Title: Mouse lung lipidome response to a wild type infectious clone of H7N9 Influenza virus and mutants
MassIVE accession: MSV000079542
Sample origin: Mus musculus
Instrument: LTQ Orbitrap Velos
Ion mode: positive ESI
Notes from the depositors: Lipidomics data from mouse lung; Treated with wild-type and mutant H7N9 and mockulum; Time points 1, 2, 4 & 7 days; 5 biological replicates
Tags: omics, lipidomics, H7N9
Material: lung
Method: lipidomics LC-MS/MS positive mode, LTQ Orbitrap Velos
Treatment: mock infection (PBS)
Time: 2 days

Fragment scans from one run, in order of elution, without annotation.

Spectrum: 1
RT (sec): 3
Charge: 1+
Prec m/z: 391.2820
peak	m/z (Th)	Abundance
1	113.0845	325
2	148.9480	999
3	167.0219	195
4	260.9671	217
5	278.2554	27
6	279.1394	933
7	373.3857	26
$$$$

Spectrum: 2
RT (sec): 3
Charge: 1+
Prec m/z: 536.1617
peak	m/z (Th)	Abundance
1	147.0648	45
2	149.0439	573
3	167.0542	130
4	221.0827	126
5	223.0619	97
6	225.0421	38
7	239.0931	62
8	281.0494	786
9	299.0599	999
10	326.9629	65
11	341.0154	93
12	344.9741	236
13	359.0265	153
14	415.0339	456
$$$$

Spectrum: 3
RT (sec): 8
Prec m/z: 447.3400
peak	m/z (Th)	Abundance
1	85.0503	176
2	99.0557	188
3	141.0410	615
4	148.9836	62
5	275.2742	44
6	287.9751	67
7	289.1442	963
8	307.2374	436
9	384.2240	41
10	401.7931	39
11	429.2624	108
12	430.4688	118
13	431.1122	999
14	432.0143	39
$$$$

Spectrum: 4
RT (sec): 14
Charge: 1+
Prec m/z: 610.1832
peak	m/z (Th)	Abundance
1	128.9527	24
2	149.0439	154
3	167.0543	29
4	221.0829	270
5	239.0934	131
6	266.9975	47
7	281.0493	134
8	285.0077	280
9	299.0599	177
10	344.9738	45
11	355.0677	999
12	400.9819	115
13	415.0343	90
14	418.9931	73
$$$$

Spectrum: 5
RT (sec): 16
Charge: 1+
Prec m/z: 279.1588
peak	m/z (Th)	Abundance
1	123.0226	28
2	149.0372	203
3	163.1036	25
4	167.0643	70
5	204.9836	999
6	206.1365	21
7	215.1473	25
8	219.0875	24
9	220.9466	36
10	236.2156	47
11	237.0518	39
12	243.2483	80
13	261.1279	296
14	262.1882	41
$$$$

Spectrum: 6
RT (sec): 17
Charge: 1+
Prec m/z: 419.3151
peak	m/z (Th)	Abundance
1	127.0762	589
2	149.0446	175
3	167.1227	39
4	274.3342	87
5	275.0971	999
6	275.7318	38
7	293.2386	441
8	356.1023	41
9	359.0458	41
10	370.8449	43
11	374.2332	54
12	383.3714	34
13	401.1815	122
14	401.9743	94
$$$$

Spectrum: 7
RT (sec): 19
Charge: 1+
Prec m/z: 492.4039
peak	m/z (Th)	Abundance
1	387.1480	69
2	406.9611	54
3	411.3906	56
4	429.2036	258
5	430.1162	88
6	431.8518	120
7	433.0422	83
8	447.3367	999
9	448.0484	84
10	449.0405	67
11	462.4439	62
12	474.1623	239
13	474.8285	69
14	475.4376	133
$$$$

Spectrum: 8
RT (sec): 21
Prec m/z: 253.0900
peak	m/z (Th)	Abundance
1	113.1547	40
2	153.1580	52
3	175.0715	40
4	189.1779	58
5	193.1283	52
6	195.0979	289
7	197.1842	76
8	207.2212	104
9	210.1552	62
10	211.2007	114
11	212.0055	121
12	217.1758	148
13	235.2049	999
14	236.0326	114
$$$$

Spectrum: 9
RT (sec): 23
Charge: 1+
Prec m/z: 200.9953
peak	m/z (Th)	Abundance
1	100.9562	96
2	115.9796	71
3	118.9666	178
4	125.9714	33
5	133.9900	87
6	136.9532	52
7	142.0027	136
8	157.0260	244
9	159.0053	102
10	159.9690	999
11	160.0123	82
12	170.0084	33
13	173.9922	36
14	177.9794	302
$$$$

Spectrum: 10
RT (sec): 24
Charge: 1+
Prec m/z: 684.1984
peak	m/z (Th)	Abundance
1	149.0441	275
2	221.0828	377
3	223.0621	58
4	225.0413	258
5	239.0931	151
6	281.0494	112
7	285.0077	164
8	299.0606	121
9	341.0155	547
10	355.0677	519
11	359.0264	999
12	400.9825	123
13	418.9912	56
14	429.0862	308
$$$$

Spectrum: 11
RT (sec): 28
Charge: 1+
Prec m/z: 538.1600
peak	m/z (Th)	Abundance
1	281.0324	99
2	282.0877	53
3	283.0508	117
4	505.1065	445
5	520.3268	81
6	521.1595	999
$$$$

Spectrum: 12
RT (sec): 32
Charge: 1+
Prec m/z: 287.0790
peak	m/z (Th)	Abundance
1	177.0366	999
2	177.8248	35
3	185.1313	28
4	205.1962	276
5	223.0244	26
6	227.0634	229
7	229.1679	45
8	241.2652	28
9	245.2800	46
10	252.2867	28
11	255.2514	30
12	259.1609	27
13	269.1278	173
14	270.1503	126
$$$$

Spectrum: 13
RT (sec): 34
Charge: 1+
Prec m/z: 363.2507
peak	m/z (Th)	Abundance
1	148.9533	275
2	205.0887	228
3	247.0988	999
4	265.1385	202
5	292.3176	28
6	300.1344	40
7	305.1210	48
8	317.3964	28
9	322.0007	59
10	327.2393	52
11	333.0924	55
12	345.1790	384
13	346.2604	79
14	353.8863	26
$$$$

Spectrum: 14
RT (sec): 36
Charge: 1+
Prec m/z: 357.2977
peak	m/z (Th)	Abundance
1	114.9783	301
2	132.9924	220
3	227.0513	125
4	245.0826	999
5	267.9851	37
6	268.9561	64
7	293.9174	30
8	297.1967	51
9	312.2613	64
10	315.6945	177
11	316.9008	90
12	322.1016	28
13	339.2686	154
14	340.2772	99
$$$$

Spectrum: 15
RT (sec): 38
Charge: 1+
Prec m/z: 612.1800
peak	m/z (Th)	Abundance
1	149.0440	204
2	221.0826	257
3	223.0800	88
4	239.0937	118
5	281.0496	89
6	285.0079	242
7	287.0060	190
8	299.0601	125
9	301.0588	110
10	355.0674	564
11	356.0680	347
12	357.0653	999
13	402.9785	106
14	417.0321	114
$$$$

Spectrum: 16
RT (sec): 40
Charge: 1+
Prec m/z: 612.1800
peak	m/z (Th)	Abundance
1	221.0219	53
2	269.0531	22
3	280.9715	55
4	283.0282	38
5	355.0088	561
6	356.0094	404
7	356.9958	999
8	358.0279	35
9	371.0677	36
10	372.0508	47
11	373.0500	79
12	545.9413	25
13	579.1610	116
14	595.1768	49
$$$$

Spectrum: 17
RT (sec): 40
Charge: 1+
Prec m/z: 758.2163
peak	m/z (Th)	Abundance
1	149.0439	758
2	167.0536	160
3	221.0828	435
4	225.0417	351
5	239.0936	213
6	281.0490	844
7	285.0063	132
8	299.0598	999
9	341.0160	428
10	344.9738	174
11	355.0676	444
12	359.0266	726
13	415.0341	548
14	429.0868	116
$$$$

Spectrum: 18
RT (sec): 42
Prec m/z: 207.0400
peak	m/z (Th)	Abundance
1	83.0840	107
2	97.0167	62
3	118.9364	76
4	121.1293	69
5	124.9521	319
6	125.8722	111
7	147.1768	319
8	149.1931	67
9	151.0938	275
10	161.1255	183
11	164.0919	85
12	166.1500	61
13	179.9977	77
14	189.1585	999
$$$$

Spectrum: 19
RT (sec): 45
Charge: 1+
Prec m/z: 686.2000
peak	m/z (Th)	Abundance
1	221.0420	52
2	341.0732	93
3	341.9881	42
4	343.0145	163
5	355.0845	145
6	356.1828	50
7	357.1350	199
8	371.0739	43
9	429.1013	500
10	430.0244	472
11	431.0737	999
12	447.1598	35
13	625.8653	43
14	668.9984	67
$$$$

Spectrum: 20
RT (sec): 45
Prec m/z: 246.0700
peak	m/z (Th)	Abundance
1	158.0211	72
2	186.0523	129
3	201.0155	84
4	203.0311	999
5	246.0733	579
$$$$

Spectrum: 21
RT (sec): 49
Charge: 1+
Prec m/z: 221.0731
peak	m/z (Th)	Abundance
1	109.0606	76
2	139.0504	78
3	149.8752	57
4	160.8958	435
5	162.0542	169
6	163.0298	170
7	165.0641	162
8	176.0606	120
9	178.9691	195
10	180.0555	658
11	193.0972	359
12	202.2410	53
13	203.1815	999
14	204.0393	75
$$$$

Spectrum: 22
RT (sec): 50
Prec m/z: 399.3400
peak	m/z (Th)	Abundance
1	111.0518	22
2	129.0078	100
3	199.0038	149
4	255.1149	710
5	273.1556	103
6	299.1215	999
7	355.1893	24
8	357.8637	27
9	381.4394	60
$$$$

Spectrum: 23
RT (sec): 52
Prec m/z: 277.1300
peak	m/z (Th)	Abundance
1	147.9629	82
2	179.1010	65
3	201.1184	92
4	203.1434	999
5	205.1515	95
6	206.1176	70
7	217.0076	171
8	219.1503	105
9	221.1333	59
10	233.1151	113
11	235.0936	90
12	235.8642	121
13	259.1177	366
14	259.9521	268
$$$$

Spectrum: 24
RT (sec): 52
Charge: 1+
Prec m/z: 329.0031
peak	m/z (Th)	Abundance
1	98.9836	999
2	174.9909	135
3	176.9874	72
4	268.2617	49
$$$$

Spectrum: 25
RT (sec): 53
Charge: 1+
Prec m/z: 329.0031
peak	m/z (Th)	Abundance
1	174.9711	104
2	176.9579	30
3	187.0498	21
4	250.9223	369
5	251.7913	33
6	252.9622	999
7	269.1205	38
8	311.1848	103
9	312.1784	43
$$$$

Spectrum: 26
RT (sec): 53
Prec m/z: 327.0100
peak	m/z (Th)	Abundance
1	98.9836	999
2	153.0689	22
3	174.9910	166
4	233.0350	52
$$$$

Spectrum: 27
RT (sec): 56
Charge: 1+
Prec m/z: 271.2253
peak	m/z (Th)	Abundance
1	141.1567	46
2	161.1380	43
3	171.0987	64
4	178.0244	65
5	180.9982	108
6	183.0095	66
7	197.2491	58
8	200.8839	87
9	213.1344	87
10	226.0259	131
11	227.9523	140
12	235.1284	164
13	253.1621	999
14	254.2136	407
$$$$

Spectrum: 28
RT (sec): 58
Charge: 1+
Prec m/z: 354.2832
peak	m/z (Th)	Abundance
1	103.0316	999
2	175.0481	669
3	266.9597	67
4	291.2436	27
5	294.2863	35
6	296.2125	26
7	297.1688	25
8	309.1567	165
9	313.1208	40
10	313.9688	61
11	318.1513	48
12	319.1254	37
13	336.2512	138
14	337.2121	465
$$$$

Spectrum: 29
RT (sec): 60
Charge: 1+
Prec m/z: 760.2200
peak	m/z (Th)	Abundance
1	280.9894	999
2	282.0610	377
3	283.0598	304
4	343.0569	163
5	355.0452	129
6	357.0493	144
7	429.1608	209
8	430.1152	375
9	431.0805	513
10	503.0670	552
11	504.3509	283
12	505.1366	835
13	742.5295	129
14	743.3751	103
$$$$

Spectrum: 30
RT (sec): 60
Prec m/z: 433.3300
peak	m/z (Th)	Abundance
1	98.9836	999
2	105.8864	22
3	116.1122	20
4	140.0643	20
5	149.0222	65
6	166.9389	23
7	189.8233	20
8	208.9516	178
9	210.9485	208
10	320.9197	28
11	406.9876	22
$$$$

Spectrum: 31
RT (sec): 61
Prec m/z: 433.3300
peak	m/z (Th)	Abundance
1	127.1092	89
2	141.1042	210
3	275.2356	185
4	279.3226	73
5	289.0914	234
6	293.2080	145
7	318.9492	199
8	320.9098	999
9	321.9893	121
10	322.8694	661
11	323.8221	83
12	370.0889	148
13	391.8000	77
14	415.2003	122
$$$$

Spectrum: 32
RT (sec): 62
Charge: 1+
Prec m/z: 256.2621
peak	m/z (Th)	Abundance
1	144.0963	43
2	158.0425	69
3	160.1320	51
4	171.2116	39
5	195.1832	34
6	197.0384	90
7	210.0570	51
8	211.9532	45
9	214.0877	43
10	215.8868	203
11	217.0385	34
12	220.1674	41
13	238.2240	999
14	239.1681	330
$$$$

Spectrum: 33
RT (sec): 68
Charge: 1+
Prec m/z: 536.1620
peak	m/z (Th)	Abundance
1	147.0646	41
2	149.0439	584
3	167.0543	119
4	221.0829	131
5	223.0619	99
6	225.0415	39
7	239.0932	50
8	281.0495	786
9	299.0600	999
10	326.9635	63
11	341.0160	94
12	344.9742	223
13	359.0264	141
14	415.0343	485
$$$$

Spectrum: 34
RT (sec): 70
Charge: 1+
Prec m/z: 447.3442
peak	m/z (Th)	Abundance
1	99.1236	146
2	141.0792	716
3	149.0144	82
4	288.1063	29
5	289.0940	999
6	289.7513	52
7	307.1564	327
8	343.1176	28
9	370.8698	31
10	384.3383	49
11	389.4500	34
12	402.3296	41
13	429.8407	114
14	431.1012	733
$$$$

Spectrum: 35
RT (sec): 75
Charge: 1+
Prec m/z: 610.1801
peak	m/z (Th)	Abundance
1	149.0440	172
2	167.0539	31
3	221.0831	286
4	239.0934	134
5	266.9974	40
6	281.0497	146
7	285.0080	283
8	299.0602	188
9	344.9753	47
10	355.0678	999
11	373.0769	22
12	400.9824	121
13	415.0347	82
14	418.9929	66
$$$$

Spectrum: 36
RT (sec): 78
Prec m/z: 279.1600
peak	m/z (Th)	Abundance
1	149.0008	316
2	167.0837	57
3	177.1910	22
4	205.0161	999
5	219.1959	27
6	221.2701	23
7	223.1519	37
8	235.1271	33
9	236.8501	24
10	238.0170	45
11	251.2494	39
12	261.1406	265
$$$$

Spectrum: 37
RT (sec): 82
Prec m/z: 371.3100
peak	m/z (Th)	Abundance
1	111.0540	47
2	128.9795	304
3	147.0341	282
4	195.0385	52
5	241.0764	280
6	259.1436	999
7	295.0577	35
8	326.1585	29
9	329.0253	232
10	353.1628	85
11	354.0887	38
12	355.0369	277
$$$$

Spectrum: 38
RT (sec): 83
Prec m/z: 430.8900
peak	m/z (Th)	Abundance
1	208.9888	147
2	318.8817	797
3	320.9312	999
4	341.0282	158
5	342.0481	206
6	342.9967	404
7	367.2465	152
8	385.1867	151
9	386.3072	56
10	389.8303	66
11	395.0444	67
12	412.4673	57
13	413.2257	161
14	414.1566	66
$$$$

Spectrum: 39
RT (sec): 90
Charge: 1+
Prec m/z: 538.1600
peak	m/z (Th)	Abundance
1	281.1007	79
2	282.1785	52
3	283.0139	105
4	505.1539	489
5	520.0571	62
6	521.1777	999
7	521.9552	27
$$$$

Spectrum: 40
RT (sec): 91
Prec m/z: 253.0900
peak	m/z (Th)	Abundance
1	123.0643	58
2	137.0570	42
3	141.0728	51
4	151.0980	48
5	153.1064	53
6	167.0277	50
7	177.0546	81
8	193.2455	88
9	195.0301	156
10	197.0411	196
11	207.1564	190
12	211.0300	150
13	217.0912	383
14	235.2084	999
$$$$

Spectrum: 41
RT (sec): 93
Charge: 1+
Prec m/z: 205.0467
peak	m/z (Th)	Abundance
1	87.0445	72
2	107.0236	66
3	109.0913	148
4	132.0421	41
5	135.1761	130
6	143.0919	65
7	145.1290	258
8	149.0226	207
9	160.1434	48
10	161.0349	156
11	164.0348	999
12	171.9012	44
13	187.0836	460
14	188.1295	244
$$$$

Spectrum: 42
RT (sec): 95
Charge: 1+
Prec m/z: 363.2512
peak	m/z (Th)	Abundance
1	99.0725	558
2	144.0458	39
3	149.0174	261
4	245.8277	65
5	247.0703	999
6	265.2089	341
7	281.0477	46
8	300.3730	57
9	303.0706	42
10	319.3090	52
11	327.2419	57
12	328.1711	43
13	345.0553	175
14	346.0890	88
$$$$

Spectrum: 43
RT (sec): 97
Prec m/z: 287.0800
peak	m/z (Th)	Abundance
1	176.9774	999
2	178.0375	31
3	205.0406	36
4	225.0819	35
5	226.1960	30
6	227.0020	108
7	228.0073	27
8	241.1880	33
9	242.0440	31
10	243.1421	48
11	245.2584	29
12	251.0645	30
13	269.2772	200
14	270.1626	162
$$$$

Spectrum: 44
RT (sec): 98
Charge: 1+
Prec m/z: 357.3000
peak	m/z (Th)	Abundance
1	113.0655	84
2	114.9648	319
3	133.0618	232
4	216.9680	44
5	227.0269	202
6	245.1419	999
7	299.0058	37
8	311.3053	43
9	312.1828	48
10	314.9488	35
11	315.8051	395
12	316.7560	62
13	339.1378	214
14	340.2236	111
$$$$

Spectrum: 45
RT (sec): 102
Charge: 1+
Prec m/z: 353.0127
peak	m/z (Th)	Abundance
1	95.0499	137
2	123.0388	135
3	137.0652	115
4	191.1728	108
5	193.1672	143
6	195.1950	121
7	269.2034	119
8	280.0652	97
9	290.1171	99
10	295.2180	92
11	307.2427	199
12	310.9547	93
13	311.8745	131
14	335.2241	999
$$$$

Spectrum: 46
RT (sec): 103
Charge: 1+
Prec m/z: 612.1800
peak	m/z (Th)	Abundance
1	149.0438	196
2	221.0825	296
3	223.0796	148
4	239.0927	151
5	283.0456	114
6	285.0076	249
7	286.0078	108
8	287.0049	228
9	299.0598	177
10	355.0674	565
11	356.0684	364
12	357.0655	999
13	402.9796	110
14	417.0320	104
$$$$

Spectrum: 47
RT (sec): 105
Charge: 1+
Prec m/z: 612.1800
peak	m/z (Th)	Abundance
1	221.0804	49
2	223.1048	40
3	269.0603	21
4	281.1060	26
5	283.0505	45
6	355.0786	721
7	356.0656	413
8	357.0656	999
9	371.2214	31
10	373.1421	41
11	417.0285	33
12	579.1392	123
13	594.2534	76
14	595.0639	81
$$$$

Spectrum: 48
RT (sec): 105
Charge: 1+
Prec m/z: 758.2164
peak	m/z (Th)	Abundance
1	149.0440	701
2	167.0540	135
3	221.0825	378
4	225.0412	296
5	239.0933	179
6	281.0492	740
7	285.0072	149
8	299.0598	999
9	341.0151	563
10	344.9747	206
11	355.0681	468
12	359.0264	645
13	415.0344	503
14	429.0840	155
$$$$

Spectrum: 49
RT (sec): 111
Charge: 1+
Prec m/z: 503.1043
peak	m/z (Th)	Abundance
1	221.0775	175
2	281.0122	999
3	282.0763	115
4	356.1011	78
5	380.2572	83
6	398.2412	84
7	415.1057	418
8	424.2518	129
9	428.4568	84
10	440.1837	162
11	458.0594	413
12	461.7667	87
13	485.1953	462
14	486.3111	100
$$$$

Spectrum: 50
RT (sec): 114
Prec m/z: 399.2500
peak	m/z (Th)	Abundance
1	128.9273	94
2	199.0380	148
3	255.1414	617
4	273.1358	118
5	299.1049	999
6	299.9239	29
7	357.7047	35
8	381.2459	30
$$$$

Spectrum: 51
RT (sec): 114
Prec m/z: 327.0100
peak	m/z (Th)	Abundance
1	98.9837	999
2	174.9910	284
3	233.0333	22
4	250.9983	36
$$$$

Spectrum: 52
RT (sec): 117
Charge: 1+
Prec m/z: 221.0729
peak	m/z (Th)	Abundance
1	107.1298	108
2	139.1389	84
3	141.1091	127
4	149.1173	117
5	161.0730	290
6	161.9039	232
7	163.0216	169
8	165.1317	88
9	174.9728	85
10	176.1054	229
11	178.2052	103
12	179.1780	198
13	180.0811	107
14	203.1599	999
$$$$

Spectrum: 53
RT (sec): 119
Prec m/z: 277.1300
peak	m/z (Th)	Abundance
1	149.1189	55
2	171.2171	50
3	179.1528	54
4	188.0607	49
5	202.9714	999
6	205.1449	64
7	216.2411	45
8	219.1392	113
9	221.1178	82
10	231.0182	143
11	233.1360	81
12	235.9217	150
13	259.1415	491
14	260.1104	115
$$$$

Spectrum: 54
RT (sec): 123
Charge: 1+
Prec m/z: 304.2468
peak	m/z (Th)	Abundance
1	113.0000	208
2	151.0278	110
3	195.0969	112
4	199.0872	135
5	215.1182	147
6	241.1070	666
7	243.9055	293
8	245.0880	166
9	259.2789	527
10	262.8138	264
11	268.1165	109
12	268.9933	266
13	286.2180	999
14	287.1479	855
$$$$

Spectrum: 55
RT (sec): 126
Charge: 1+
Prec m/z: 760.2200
peak	m/z (Th)	Abundance
1	281.0916	999
2	282.1281	273
3	283.0554	823
4	341.0020	283
5	355.1188	348
6	429.1898	274
7	430.1468	296
8	431.1281	537
9	503.0806	550
10	504.1448	351
11	505.0414	942
12	575.6178	375
13	717.9465	148
14	743.2679	139
$$$$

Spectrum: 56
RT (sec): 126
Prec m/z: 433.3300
peak	m/z (Th)	Abundance
1	98.9836	999
2	149.0226	41
3	208.9515	167
4	210.9485	226
5	282.8972	23
6	320.9157	25
$$$$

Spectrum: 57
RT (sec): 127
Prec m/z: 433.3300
peak	m/z (Th)	Abundance
1	127.0909	110
2	141.1125	144
3	208.9383	96
4	210.9180	100
5	275.0703	214
6	289.1196	145
7	293.0745	95
8	318.9496	90
9	320.8548	999
10	322.8249	642
11	370.3301	89
12	388.3377	91
13	415.2598	196
14	416.3792	87
$$$$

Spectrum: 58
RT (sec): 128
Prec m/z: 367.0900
peak	m/z (Th)	Abundance
1	163.0817	69
2	167.2139	73
3	175.1382	162
4	205.2274	64
5	279.2029	58
6	307.2496	124
7	309.0171	999
8	320.0183	61
9	322.2623	91
10	323.2196	102
11	331.2586	79
12	340.1239	338
13	348.3487	96
14	349.3046	754
$$$$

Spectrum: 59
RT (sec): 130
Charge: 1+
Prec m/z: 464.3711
peak	m/z (Th)	Abundance
1	111.1388	29
2	171.1391	61
3	207.0854	35
4	373.3860	26
5	383.1993	108
6	401.3070	103
7	402.1477	43
8	404.4807	52
9	406.2977	32
10	419.2445	676
11	421.8693	29
12	446.2610	259
13	447.1390	999
14	453.3159	27
$$$$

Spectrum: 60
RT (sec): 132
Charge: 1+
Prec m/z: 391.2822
peak	m/z (Th)	Abundance
1	113.0591	322
2	148.9360	999
3	166.9685	226
4	261.0204	247
5	279.0902	994
6	373.2574	31
$$$$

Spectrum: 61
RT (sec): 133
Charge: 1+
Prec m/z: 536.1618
peak	m/z (Th)	Abundance
1	147.0645	31
2	149.0439	574
3	167.0542	113
4	221.0830	121
5	223.0620	97
6	225.0406	39
7	239.0930	58
8	281.0493	729
9	299.0598	999
10	326.9635	61
11	341.0155	94
12	344.9740	217
13	359.0265	144
14	415.0340	449
$$$$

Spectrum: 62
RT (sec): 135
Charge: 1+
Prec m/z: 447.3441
peak	m/z (Th)	Abundance
1	85.0918	114
2	99.1270	162
3	141.0370	594
4	149.0988	63
5	253.1737	23
6	289.0532	999
7	307.1248	380
8	384.3254	50
9	402.3214	58
10	406.0054	30
11	429.4131	38
12	430.3795	62
13	431.1204	508
14	432.2180	30
$$$$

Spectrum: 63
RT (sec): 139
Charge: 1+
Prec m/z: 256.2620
peak	m/z (Th)	Abundance
1	113.9701	45
2	144.0984	43
3	168.0779	46
4	195.8582	101
5	197.0653	140
6	198.2169	66
7	210.1357	65
8	211.2250	159
9	212.1942	61
10	213.1785	46
11	215.8884	181
12	220.2245	237
13	238.2064	999
14	239.1807	288
$$$$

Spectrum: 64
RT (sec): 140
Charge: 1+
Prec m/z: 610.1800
peak	m/z (Th)	Abundance
1	149.0439	166
2	167.0542	44
3	221.0827	246
4	225.0417	25
5	239.0931	125
6	266.9977	41
7	281.0494	158
8	285.0077	284
9	299.0599	188
10	344.9746	57
11	355.0674	999
12	400.9822	105
13	415.0337	97
14	418.9927	68
$$$$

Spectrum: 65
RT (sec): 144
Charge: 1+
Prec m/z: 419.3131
peak	m/z (Th)	Abundance
1	127.0897	500
2	149.0264	123
3	259.3259	24
4	265.3080	44
5	275.1105	999
6	293.2178	423
7	356.2200	27
8	374.1020	34
9	375.3131	33
10	378.8512	67
11	401.1789	181
12	402.4232	40
$$$$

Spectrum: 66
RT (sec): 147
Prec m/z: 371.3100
peak	m/z (Th)	Abundance
1	111.0117	37
2	128.9622	271
3	146.9455	262
4	195.0161	77
5	241.0885	308
6	259.1341	999
7	294.9920	23
8	311.0909	26
9	329.0206	277
10	330.0054	40
11	353.1498	144
12	355.0480	306
13	356.0409	20
$$$$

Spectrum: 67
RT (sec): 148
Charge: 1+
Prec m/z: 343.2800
peak	m/z (Th)	Abundance
1	101.0381	227
2	119.0150	509
3	231.1762	987
4	240.1861	781
5	243.0523	778
6	269.1146	202
7	282.7616	331
8	298.2522	420
9	299.2728	149
10	300.9897	175
11	307.0942	131
12	308.2345	122
13	325.1855	999
14	326.2253	133
$$$$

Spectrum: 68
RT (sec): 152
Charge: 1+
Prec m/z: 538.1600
peak	m/z (Th)	Abundance
1	149.0438	895
2	151.0406	222
3	167.0542	216
4	221.0829	150
5	281.0493	639
6	282.0490	280
7	283.0467	751
8	299.0598	835
9	300.0596	358
10	301.0570	999
11	344.9739	141
12	346.9708	297
13	361.0236	179
14	417.0320	728
$$$$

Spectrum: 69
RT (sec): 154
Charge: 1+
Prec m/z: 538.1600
peak	m/z (Th)	Abundance
1	280.9522	89
2	282.0537	64
3	283.0007	121
4	505.0466	430
5	520.1191	69
6	521.1316	999
$$$$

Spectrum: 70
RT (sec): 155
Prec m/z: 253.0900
peak	m/z (Th)	Abundance
1	112.8811	29
2	125.1164	42
3	137.1059	40
4	141.1537	34
5	151.1366	95
6	161.1608	44
7	163.1753	29
8	169.0672	47
9	195.1792	157
10	197.2181	106
11	207.1492	91
12	211.0923	119
13	217.2286	197
14	235.1756	999
$$$$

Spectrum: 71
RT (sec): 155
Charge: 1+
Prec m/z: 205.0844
peak	m/z (Th)	Abundance
1	114.9797	136
2	140.9951	190
3	143.0107	128
4	145.0262	160
5	146.0341	748
6	159.0416	123
7	161.0574	999
8	163.0366	431
9	164.0445	279
10	174.0399	153
11	178.0238	143
12	182.9137	117
13	188.0206	113
14	189.0634	150
$$$$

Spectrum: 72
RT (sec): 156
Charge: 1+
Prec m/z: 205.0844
peak	m/z (Th)	Abundance
1	107.0624	43
2	121.1466	94
3	130.9872	49
4	145.0944	87
5	147.0727	87
6	149.1134	73
7	159.1901	49
8	161.0391	24
9	162.9885	189
10	163.9647	999
11	177.0461	605
12	187.1637	576
13	188.0468	190
$$$$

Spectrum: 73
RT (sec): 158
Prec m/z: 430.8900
peak	m/z (Th)	Abundance
1	208.9374	109
2	318.8872	462
3	320.9040	999
4	340.9269	135
5	342.0373	229
6	342.9612	201
7	367.3105	183
8	368.2198	43
9	385.2274	813
10	386.2650	270
11	413.2438	232
12	414.1204	37
13	422.0584	623
14	422.7852	48
$$$$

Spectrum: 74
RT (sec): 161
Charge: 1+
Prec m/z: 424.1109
peak	m/z (Th)	Abundance
1	209.9937	310
2	282.1556	23
3	288.0242	34
4	305.9665	155
5	314.0678	452
6	373.9881	27
7	378.2359	24
8	379.2317	39
9	392.0525	999
10	406.2257	68
11	407.2583	28
12	415.2813	21
$$$$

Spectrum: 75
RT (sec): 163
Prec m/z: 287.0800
peak	m/z (Th)	Abundance
1	128.0686	42
2	177.0376	999
3	185.0341	56
4	187.0702	57
5	225.2288	46
6	226.9733	74
7	228.2833	41
8	242.0930	109
9	245.1908	58
10	255.1573	71
11	259.1128	80
12	265.3048	52
13	269.1674	887
14	270.1526	241
$$$$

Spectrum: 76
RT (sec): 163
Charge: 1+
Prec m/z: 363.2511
peak	m/z (Th)	Abundance
1	136.0607	263
2	137.0649	121
3	149.0222	999
4	192.2476	116
5	205.0734	115
6	229.0918	109
7	251.0452	551
8	307.1073	419
9	346.6620	122
10	363.2459	171
$$$$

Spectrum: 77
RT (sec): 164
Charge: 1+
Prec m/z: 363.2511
peak	m/z (Th)	Abundance
1	99.1019	309
2	148.9790	163
3	195.1750	61
4	247.0988	999
5	257.2769	29
6	265.1030	167
7	289.2032	34
8	307.1601	172
9	318.2926	63
10	319.3665	39
11	327.2364	108
12	331.2687	47
13	345.2376	500
14	346.2912	127
$$$$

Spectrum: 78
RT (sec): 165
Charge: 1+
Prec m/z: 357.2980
peak	m/z (Th)	Abundance
1	114.9830	235
2	132.9846	208
3	227.1502	146
4	245.2279	641
5	257.1697	41
6	297.2889	52
7	301.0962	63
8	311.2715	89
9	312.2047	216
10	325.1758	60
11	339.2534	999
12	340.1926	162
13	348.7707	93
14	349.3828	50
$$$$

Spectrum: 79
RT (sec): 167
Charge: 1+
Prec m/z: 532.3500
peak	m/z (Th)	Abundance
1	319.1079	46
2	375.1700	999
3	431.2321	793
4	487.2944	270
5	532.3513	47
$$$$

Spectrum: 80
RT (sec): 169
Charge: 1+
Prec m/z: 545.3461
peak	m/z (Th)	Abundance
1	397.3189	136
2	429.4677	121
3	445.3600	216
4	465.3382	249
5	468.0403	127
6	482.3440	171
7	485.4742	490
8	487.3000	259
9	489.2745	652
10	500.5391	206
11	503.3712	162
12	527.3821	999
13	528.5154	341
14	533.4558	363
$$$$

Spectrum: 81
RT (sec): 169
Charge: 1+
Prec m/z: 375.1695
peak	m/z (Th)	Abundance
1	263.0453	999
2	319.1078	843
3	375.1702	191
$$$$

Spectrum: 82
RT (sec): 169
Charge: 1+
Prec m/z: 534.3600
peak	m/z (Th)	Abundance
1	319.1038	21
2	320.1121	37
3	375.1687	208
4	376.1732	759
5	377.1761	999
6	431.2271	59
7	432.2355	421
8	433.2381	960
9	488.2973	75
10	489.3008	454
11	534.3561	74
$$$$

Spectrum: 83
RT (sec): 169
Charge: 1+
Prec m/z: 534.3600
peak	m/z (Th)	Abundance
1	431.2800	20
2	432.2265	119
3	433.2475	191
4	487.3225	37
5	488.3451	392
6	489.3245	999
7	490.3075	21
$$$$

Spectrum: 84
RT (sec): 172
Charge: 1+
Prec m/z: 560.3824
peak	m/z (Th)	Abundance
1	431.3302	147
2	446.3622	34
3	486.5302	50
4	487.3295	999
5	488.2520	36
6	497.3214	50
7	500.3891	42
8	502.4030	75
9	504.3587	108
10	515.3710	105
11	518.3534	63
12	530.3601	44
13	542.4517	295
14	543.4765	176
$$$$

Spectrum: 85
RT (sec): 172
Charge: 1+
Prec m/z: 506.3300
peak	m/z (Th)	Abundance
1	110.0070	40
2	135.8579	37
3	178.0784	37
4	319.1117	47
5	320.1104	128
6	321.1115	106
7	375.1693	102
8	376.1736	633
9	377.1759	999
10	399.8351	47
11	416.8047	37
12	432.2307	73
13	433.2383	184
14	471.2531	46
$$$$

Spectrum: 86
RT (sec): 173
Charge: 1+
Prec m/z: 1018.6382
peak	m/z (Th)	Abundance
1	436.2010	158
2	501.3676	161
3	518.4661	236
4	532.1919	132
5	534.4988	259
6	721.4487	156
7	750.8816	219
8	806.5905	172
9	963.5063	304
10	971.6329	190
11	974.5330	218
12	987.2764	154
13	1000.6353	999
14	1001.6246	441
$$$$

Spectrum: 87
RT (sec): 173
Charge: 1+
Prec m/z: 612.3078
peak	m/z (Th)	Abundance
1	126.0212	34
2	319.1077	62
3	375.1700	999
4	431.2324	517
5	487.2944	109
$$$$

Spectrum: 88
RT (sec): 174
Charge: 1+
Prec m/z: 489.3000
peak	m/z (Th)	Abundance
1	319.1114	37
2	320.1105	131
3	321.1128	129
4	375.1687	104
5	376.1732	615
6	377.1760	999
7	415.2005	26
8	432.2369	45
9	433.2400	135
$$$$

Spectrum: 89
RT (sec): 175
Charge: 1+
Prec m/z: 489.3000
peak	m/z (Th)	Abundance
1	376.1828	69
2	377.1855	113
3	431.2802	30
4	432.3071	317
5	433.2473	999
6	433.8712	59
$$$$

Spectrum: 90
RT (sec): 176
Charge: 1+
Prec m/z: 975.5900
peak	m/z (Th)	Abundance
1	263.1032	50
2	319.1499	86
3	320.1231	52
4	375.1833	484
5	376.1823	520
6	377.1862	180
7	431.2444	347
8	432.2813	476
9	433.2386	249
10	487.3113	705
11	488.3257	999
12	489.4001	674
13	490.2463	29
14	957.6218	64
$$$$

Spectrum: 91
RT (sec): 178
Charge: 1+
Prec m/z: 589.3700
peak	m/z (Th)	Abundance
1	450.3131	69
2	464.4335	67
3	487.2542	107
4	488.3864	198
5	489.4595	103
6	491.3113	66
7	517.9582	62
8	533.2679	80
9	544.3843	176
10	548.3787	560
11	553.4564	63
12	554.4824	87
13	571.3129	999
14	572.3082	268
$$$$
